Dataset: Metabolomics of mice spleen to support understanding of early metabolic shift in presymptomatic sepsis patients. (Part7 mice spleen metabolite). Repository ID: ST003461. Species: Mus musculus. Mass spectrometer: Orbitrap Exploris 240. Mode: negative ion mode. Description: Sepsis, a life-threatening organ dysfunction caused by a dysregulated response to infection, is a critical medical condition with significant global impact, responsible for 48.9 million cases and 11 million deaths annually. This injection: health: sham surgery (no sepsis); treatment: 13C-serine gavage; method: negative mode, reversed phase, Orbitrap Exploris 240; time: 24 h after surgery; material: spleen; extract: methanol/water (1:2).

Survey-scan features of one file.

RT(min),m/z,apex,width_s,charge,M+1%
6.86,570.221,5.5e4,3,-,-
6.87,136.910,3.5e5,66,-,-
6.87,937.459,1.3e5,3,1,64
6.87,129.867,7.7e4,36,-,-
6.88,172.098,7.7e4,4,-,-
6.90,217.866,4.3e5,41,-,-
6.90,545.252,2.6e5,3,1,32
6.90,357.128,1.8e5,3,-,-
6.90,350.151,1.7e5,3,-,-
6.90,289.141,1.6e5,3,-,-
6.90,185.845,1.4e5,34,-,-
6.90,362.209,7.9e4,3,-,-
6.90,161.850,7.3e4,21,-,-
6.90,223.902,5.7e4,21,-,-
6.91,127.870,3.8e5,41,-,-
6.91,192.993,2.1e5,53,-,-
6.91,157.872,1.4e5,50,-,-
6.91,488.066,1.1e5,3,-,-
6.91,478.037,9.3e4,3,-,-
6.91,243.135,9.1e4,3,-,-
6.91,498.095,6.6e4,3,-,-
6.91,209.834,6.4e4,19,-,-
6.91,358.198,6.1e4,4,-,-
6.92,456.063,2.7e5,3,1,21
6.92,446.034,1.8e5,3,-,-
6.92,372.214,8.6e4,9,-,-
6.92,379.128,7.5e4,3,-,-
6.92,133.907,6.7e4,10,-,-
6.92,411.065,6.7e4,3,-,-
6.92,131.071,5.9e4,7,-,-
6.93,461.089,1.3e5,3,-,-
6.93,343.243,1.1e5,3,-,-
6.93,384.154,8.5e4,3,-,-
6.93,451.061,8.3e4,3,-,-
6.93,102.934,5.5e4,4,-,-
6.94,253.919,1.2e5,62,-,-
6.94,123.902,1.1e5,44,-,-
6.94,169.925,8.2e4,44,-,-
6.95,384.175,1.5e5,3,-,-
6.95,333.178,8.4e4,2,-,-
6.95,748.848,7.0e4,3,2,69
6.96,792.363,2.3e5,3,2,97
6.96,514.325,8.0e4,3,-,-
6.97,245.096,3.9e5,3,-,-
6.97,527.270,9.4e4,3,-,-
6.97,389.162,7.5e4,3,-,-
6.98,272.162,9.1e4,3,-,-
6.98,386.155,9.0e4,3,-,-
6.98,471.207,6.0e4,3,-,-
6.98,236.093,5.7e4,3,-,-
6.99,171.066,2.3e5,3,-,-
6.99,405.235,1.0e5,3,1,29
6.99,334.177,6.5e4,3,-,-
7.01,173.082,4.4e5,3,-,-
7.01,350.151,2.9e5,3,1,26
7.01,378.217,1.5e5,3,-,-
7.01,199.043,7.8e4,3,-,-
7.01,872.956,5.4e4,3,-,-
7.02,244.985,2.0e5,4,-,-
7.02,180.989,1.1e5,4,-,-
7.02,143.071,6.1e4,3,-,-
7.03,376.224,9.1e4,5,-,-
7.03,734.850,5.5e4,3,1,44
7.03,137.024,5.5e4,3,-,-
7.04,274.112,2.2e5,3,1,20
7.04,152.978,5.5e4,50,-,-
7.05,273.146,7.8e4,3,-,-
7.05,334.036,5.6e4,3,-,-
7.06,182.989,7.3e4,9,-,-
7.07,217.108,6.7e4,3,-,-
7.07,487.306,6.4e4,3,-,-
7.07,285.080,5.8e4,3,-,-
7.09,356.255,1.2e5,3,-,-
7.09,230.986,1.0e5,3,-,-
7.09,596.292,8.4e4,3,-,-
7.09,294.982,6.4e4,2,-,-
7.09,255.087,5.8e4,3,-,-
7.09,470.249,5.8e4,3,-,-
7.11,261.134,1.7e5,3,-,-
7.11,130.944,1.7e5,34,-,-
7.11,227.093,1.6e5,3,-,-
7.11,271.166,6.2e4,3,-,-
7.12,388.245,6.9e4,3,-,-
7.13,279.081,6.6e4,2,-,-
7.13,473.277,5.7e4,3,-,-
7.14,133.907,6.2e4,9,-,-
7.16,626.339,2.7e5,3,1,24
7.16,575.342,1.3e5,3,-,-
7.16,548.322,1.2e5,3,-,-
7.16,372.214,8.9e4,3,-,-
7.16,512.346,6.2e4,3,-,-
7.17,571.329,7.4e4,3,-,-
7.18,239.093,2.2e5,3,-,-
7.18,398.191,6.4e4,3,-,-
7.18,158.908,5.9e4,34,-,-
7.18,316.801,5.7e4,35,-,-
7.19,149.887,1.4e5,49,-,-
7.19,289.934,6.6e4,44,-,-
7.19,91.912,5.7e4,41,-,-
7.20,201.889,1.5e5,40,-,-
